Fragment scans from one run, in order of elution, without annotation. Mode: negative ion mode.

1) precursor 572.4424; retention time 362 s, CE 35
Product m/z;intensity
76.985;4407
90.032;3125
93.088;3098
208.979;3147
211.206;3308
328.284;9766
336.744;3730
395.657;3311
461.515;3269
480.292;4290
494.224;3364
526.336;5356
526.482;10000
536.464;3521
572.434;4949

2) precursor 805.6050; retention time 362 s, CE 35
Product m/z;intensity
103.103;236
127.161;321
152.810;376
160.880;335
167.861;373
234.930;377
425.276;1012
502.436;3242
520.446;2428
550.457;1161
627.518;6816
639.824;556
759.602;10000

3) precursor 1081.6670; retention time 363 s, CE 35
Product m/z;intensity
198.221;2935
267.234;3032
328.008;3157
360.924;3604
426.186;3059
452.173;3042
595.055;3093
701.908;3276
1045.688;10000

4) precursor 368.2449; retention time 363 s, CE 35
Product m/z;intensity
65.923;1482
153.856;1831
199.044;2642
224.076;7314
268.066;3242
296.096;6558
311.062;1815
324.091;10000

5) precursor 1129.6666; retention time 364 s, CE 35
Product m/z;intensity
111.999;630
113.114;540
226.207;914
380.947;851
427.359;904
475.444;997
536.248;1511
655.709;912
672.843;922
771.122;939
1039.314;1053
1049.663;2861
1093.691;10000

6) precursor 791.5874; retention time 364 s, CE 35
Product m/z;intensity
116.071;365
168.113;352
186.123;335
284.232;204
364.356;298
397.244;459
433.378;257
516.450;2177
534.461;2035
564.472;958
745.581;10000

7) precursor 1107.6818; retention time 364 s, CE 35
Product m/z;intensity
113.021;919
116.988;1077
132.171;1036
146.887;1112
150.831;1189
170.964;1234
181.154;1586
188.138;1108
243.737;1361
277.154;1349
390.723;1884
418.208;2212
429.865;1665
469.021;1555
482.554;1600
501.378;1470
1027.679;5112
1071.705;10000

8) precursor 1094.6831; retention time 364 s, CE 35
Product m/z;intensity
104.932;920
189.112;1602
202.188;1479
329.965;1959
353.843;1611
470.229;1758
645.049;1764
697.521;2150
755.104;2157
954.620;1823
1015.683;3596
1059.704;10000

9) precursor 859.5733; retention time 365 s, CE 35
Product m/z;intensity
96.874;882
112.129;1240
112.985;10000
126.963;1210
131.827;1304
144.059;1394
156.860;1421
175.933;1382
215.235;1851
231.931;1793
250.247;1523
358.265;1729
518.745;1953
681.984;2025
781.914;2037

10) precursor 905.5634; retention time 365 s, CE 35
Product m/z;intensity
100.933;8535
115.920;3838
121.032;858
123.064;1007
123.069;977
158.974;10000
281.037;1270
301.076;1166
873.377;1682

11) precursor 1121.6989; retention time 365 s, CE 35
Product m/z;intensity
106.979;341
113.898;338
123.046;377
124.030;474
159.882;424
162.096;369
188.886;425
204.104;450
205.900;471
275.301;464
418.210;901
531.804;518
550.265;1320
735.363;698
843.846;575
1041.696;4553
1085.722;10000

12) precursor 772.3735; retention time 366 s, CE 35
Product m/z;intensity
100.933;4539
100.936;707
107.056;789
115.920;2795
127.096;775
144.922;786
158.974;4412
163.996;1140
219.133;1144
240.032;1043
372.401;1273
395.448;1251
462.285;5811
594.381;10000
671.008;1274
712.945;1174
726.478;3921

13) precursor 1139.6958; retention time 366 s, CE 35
Product m/z;intensity
106.005;579
124.958;750
132.111;826
135.987;936
206.173;901
356.809;953
387.858;1082
466.206;1582
536.247;1345
708.723;1406
1049.666;4666
1093.692;10000

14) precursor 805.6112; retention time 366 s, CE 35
Product m/z;intensity
124.126;604
168.113;723
176.990;487
180.967;695
181.826;485
211.769;603
246.827;604
409.816;590
427.387;721
436.164;652
502.435;945
520.447;1410
521.552;549
550.457;757
627.518;10000
702.342;735
723.083;632
759.607;8496

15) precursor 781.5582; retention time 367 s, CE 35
Product m/z;intensity
88.082;254
109.973;316
112.041;359
112.985;364
116.071;453
153.940;415
158.836;572
167.018;417
168.113;797
182.224;453
188.791;493
253.273;503
364.355;590
425.935;610
516.452;3821
534.462;3665
745.582;10000
781.558;6299

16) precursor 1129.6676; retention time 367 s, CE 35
Product m/z;intensity
109.132;643
162.990;915
176.964;786
183.144;837
191.202;862
195.854;865
196.167;885
291.686;1105
536.245;1132
725.330;1589
1049.665;3142
1093.691;10000

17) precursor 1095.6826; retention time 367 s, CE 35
Product m/z;intensity
110.124;468
125.918;515
153.037;520
186.003;734
200.252;694
230.185;845
418.208;829
459.293;903
701.810;748
763.067;776
901.127;743
1015.681;3894
1017.690;2573
1059.706;10000
1061.713;7632

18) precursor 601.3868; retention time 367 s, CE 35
Product m/z;intensity
102.947;392
112.986;444
136.143;432
154.075;438
291.101;1588
304.907;529
335.090;532
427.932;436
555.371;438
557.669;495
601.388;10000

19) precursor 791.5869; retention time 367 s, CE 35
Product m/z;intensity
116.071;459
168.113;472
186.124;438
217.021;222
288.887;226
308.717;252
317.076;211
364.355;339
397.243;417
516.451;2852
534.461;2174
536.437;229
564.471;992
645.280;241
745.582;10000

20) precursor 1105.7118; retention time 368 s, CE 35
Product m/z;intensity
133.164;516
136.162;554
173.033;692
199.193;758
231.834;786
277.802;675
304.138;649
309.915;653
387.909;760
412.934;732
449.552;766
551.268;1068
691.344;1141
712.125;701
718.388;786
849.961;826
1016.682;4070
1060.709;10000

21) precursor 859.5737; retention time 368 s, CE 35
Product m/z;intensity
92.894;4321
112.985;10000
121.006;5020
228.259;7007
335.934;8628
355.008;7739
367.749;7598
373.789;7065
418.077;8188
655.960;8315
656.471;9453
680.696;8291
703.062;9233

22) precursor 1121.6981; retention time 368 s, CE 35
Product m/z;intensity
106.976;556
115.842;581
126.904;626
133.895;615
138.903;671
184.136;710
194.060;842
203.080;847
243.774;884
272.947;847
382.023;935
418.207;1383
720.423;1246
900.750;1133
1015.679;1283
1042.697;2793
1059.706;5366
1086.724;10000

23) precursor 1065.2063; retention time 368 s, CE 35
Product m/z;intensity
115.920;7124
119.153;3181
121.960;2539
144.952;3044
147.859;3545
158.975;10000
259.182;4985
332.808;3931
348.323;4934
461.026;4670
469.370;4197
668.293;4062
716.716;4221

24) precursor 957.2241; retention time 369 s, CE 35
Product m/z;intensity
107.102;4065
122.016;5972
126.924;4951
144.896;5151
164.809;5708
165.039;9155
229.010;5972
253.940;6719
258.227;6655
282.121;7188
332.284;6948
376.689;6890
383.684;7329
519.887;8062
567.594;8804
828.470;9238
903.510;9551
951.098;10000

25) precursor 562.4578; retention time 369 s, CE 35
Product m/z;intensity
92.871;8296
118.101;6997
125.976;6787
127.984;7500
195.104;8369
222.887;10000
296.339;8965
305.680;8335
509.128;8979
522.880;9033
562.463;8389

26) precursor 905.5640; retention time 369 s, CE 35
Product m/z;intensity
93.069;2428
93.072;2798
93.925;2134
100.933;5444
115.920;4348
138.995;4243
139.060;3645
144.139;3069
158.974;10000
176.815;4185
220.270;4548
234.804;5176
239.883;4541
385.949;4373
414.488;4775

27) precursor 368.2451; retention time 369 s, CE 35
Product m/z;intensity
76.905;1222
80.934;1099
125.928;1098
156.997;1351
179.085;1048
197.764;1115
199.045;1466
224.076;3938
226.861;1053
261.886;1247
268.067;1772
296.097;4797
315.230;1096
324.092;10000

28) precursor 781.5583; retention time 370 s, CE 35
Product m/z;intensity
91.967;655
125.836;787
205.836;1234
393.078;1078
419.930;1083
516.451;2465
534.460;2827
638.858;1192
640.612;1266
706.484;1149
745.582;10000
781.558;8242

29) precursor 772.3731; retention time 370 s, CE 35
Product m/z;intensity
94.997;671
100.933;3506
110.069;707
115.028;688
115.920;2410
124.120;1074
149.016;822
150.923;927
158.974;6592
168.101;953
231.833;1121
265.043;1032
277.727;1110
462.284;5791
594.381;10000
599.210;1230
726.478;5620
726.546;1356

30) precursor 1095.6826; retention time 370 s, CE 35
Product m/z;intensity
164.070;260
203.082;422
214.119;365
215.080;297
247.032;269
317.268;248
418.207;1283
482.223;262
550.265;674
561.004;291
691.342;1190
735.366;333
853.140;291
997.678;401
1015.680;4128
1049.653;454
1059.706;10000
1095.680;375

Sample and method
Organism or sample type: Homo sapiens
Instrument: Obitrap ID-X Tribrid
Study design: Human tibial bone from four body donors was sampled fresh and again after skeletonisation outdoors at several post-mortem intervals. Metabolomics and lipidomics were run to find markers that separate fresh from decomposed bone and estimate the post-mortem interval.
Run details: decomposition stage: Skeletonised; material: tibial bone; time: 219 days post-mortem; method: HILIC, negative ESI, metabolomics; clinical group: deceased body donor
Study: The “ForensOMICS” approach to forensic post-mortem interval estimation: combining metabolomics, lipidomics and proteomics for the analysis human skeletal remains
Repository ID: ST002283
